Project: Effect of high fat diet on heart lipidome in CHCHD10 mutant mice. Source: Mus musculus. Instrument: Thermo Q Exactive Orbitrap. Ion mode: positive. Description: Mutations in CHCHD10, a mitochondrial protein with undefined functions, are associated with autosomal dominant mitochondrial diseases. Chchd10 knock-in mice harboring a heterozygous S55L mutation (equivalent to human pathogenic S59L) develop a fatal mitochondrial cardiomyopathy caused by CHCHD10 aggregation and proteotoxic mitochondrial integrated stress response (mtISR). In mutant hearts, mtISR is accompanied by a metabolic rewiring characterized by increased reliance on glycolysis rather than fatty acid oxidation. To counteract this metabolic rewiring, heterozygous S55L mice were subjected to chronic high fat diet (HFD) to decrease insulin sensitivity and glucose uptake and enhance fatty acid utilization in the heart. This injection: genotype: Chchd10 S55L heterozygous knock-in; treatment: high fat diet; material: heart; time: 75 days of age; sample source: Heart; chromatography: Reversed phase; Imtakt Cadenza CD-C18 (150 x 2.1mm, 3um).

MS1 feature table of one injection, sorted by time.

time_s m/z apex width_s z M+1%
382 313.2725 2.8e5 8 1 18
382 371.1003 2.7e5 7 - -
382 636.4212 2.1e5 6 - -
383 498.2553 4.9e5 7 1 38
383 414.3561 4.6e5 8 1 26
383 643.3131 1.9e5 11 1 54
383 341.1076 1.9e5 5 - -
385 496.3979 1.6e6 9 1 35
385 621.3312 8.1e5 11 1 34
385 512.4144 7.7e5 8 1 29
385 472.3994 2.5e5 7 - -
386 806.5665 8.8e5 5 1 49
386 834.5994 4.5e5 6 - -
386 782.5660 2.6e5 15 - -
386 788.6133 2.3e5 9 - -
386 686.5028 2.1e5 9 - -
387 415.3878 8.5e5 11 1 28
388 392.3121 1.1e6 11 1 25
388 408.2860 7.2e5 11 1 31
388 564.3646 3.9e5 15 1 37
388 940.6348 2.9e5 5 1 42
388 616.2920 2.9e5 13 - -
388 354.3355 2.7e5 12 - -
388 651.2725 2.0e5 15 - -
388 638.4373 1.9e5 6 - -
389 531.3147 2.4e6 11 1 25
389 538.3486 2.0e6 8 1 29
389 540.3647 1.5e6 8 1 29
389 666.4316 5.8e5 8 1 36
389 547.2888 5.2e5 11 - -
389 1039.6399 5.1e5 7 1 45
389 562.3464 4.1e5 7 1 32
389 599.3020 3.3e5 9 - -
389 543.2707 3.0e5 9 1 19
389 478.3873 3.0e5 9 1 32
389 622.4056 2.8e5 7 1 43
389 746.5598 2.6e5 11 1 45
389 513.3343 2.0e5 7 - -
389 642.4763 2.0e5 9 - -
389 414.3679 1.8e5 8 1 26
391 486.3447 4.6e6 8 - -
391 525.3075 2.7e6 7 - -
391 995.6759 2.7e6 7 1 51
391 469.3403 1.4e6 8 1 29
391 346.3321 1.1e6 8 1 29
391 1017.6578 1.1e6 7 1 70
391 508.3267 8.3e5 8 - -
391 972.6880 6.3e5 7 - -
391 1037.7227 5.6e5 7 1 51
391 319.2985 4.3e5 12 - -
391 1011.6477 4.1e5 7 1 65
391 994.6701 4.0e5 7 - -
391 1015.7409 3.8e5 7 1 44
391 1033.6275 3.2e5 7 1 73
391 1004.6632 2.5e5 7 1 70
391 527.3056 2.2e5 8 - -
391 506.3245 2.2e5 6 - -
391 629.2913 2.1e5 11 - -
391 571.3035 2.1e5 9 - -
391 588.4708 1.9e5 8 - -
392 548.3694 3.6e6 8 1 30
392 336.3249 2.1e6 12 1 26
392 966.6500 1.2e6 7 1 51
392 376.3173 9.0e5 9 1 28
392 468.3881 7.4e5 9 1 28
392 570.3511 6.6e5 8 1 28
392 988.6305 5.9e5 7 1 67
392 399.3933 4.2e5 9 1 30
392 593.2854 3.6e5 11 1 34
392 1008.6968 1.9e5 8 - -
392 1030.6789 1.9e5 7 - -
392 524.3016 1.8e5 8 - -
393 502.2887 1.9e6 8 1 24
393 518.2646 4.5e5 6 1 23
393 392.2914 3.5e5 8 - -
393 339.2881 2.5e5 8 - -
393 1010.6118 2.5e5 7 - -
393 462.2957 2.3e5 7 - -
393 586.3257 1.9e5 7 - -
394 502.3251 1.1e6 6 1 28
394 518.2994 4.8e5 6 1 18
394 524.2709 4.2e5 11 1 31
394 511.3577 2.3e5 11 - -
395 1109.6595 3.8e5 7 1 72
395 1087.6764 3.1e5 7 1 70
395 661.2704 2.0e5 11 - -
395 1131.6408 1.9e5 6 1 53
395 543.4137 1.9e5 11 - -
396 583.3224 4.5e6 9 1 30
396 601.3329 3.0e6 9 1 28
396 341.3039 6.7e5 11 1 25
396 312.3615 3.6e5 8 - -
396 702.5340 3.2e5 28 1 42
396 639.2856 2.7e5 7 1 26
396 598.4504 2.4e5 9 - -
398 623.3148 2.3e6 9 1 32
398 714.4664 1.6e6 8 1 44
398 645.2965 6.2e5 8 1 34
398 742.4992 5.1e5 7 1 47
398 565.3129 2.2e5 8 - -
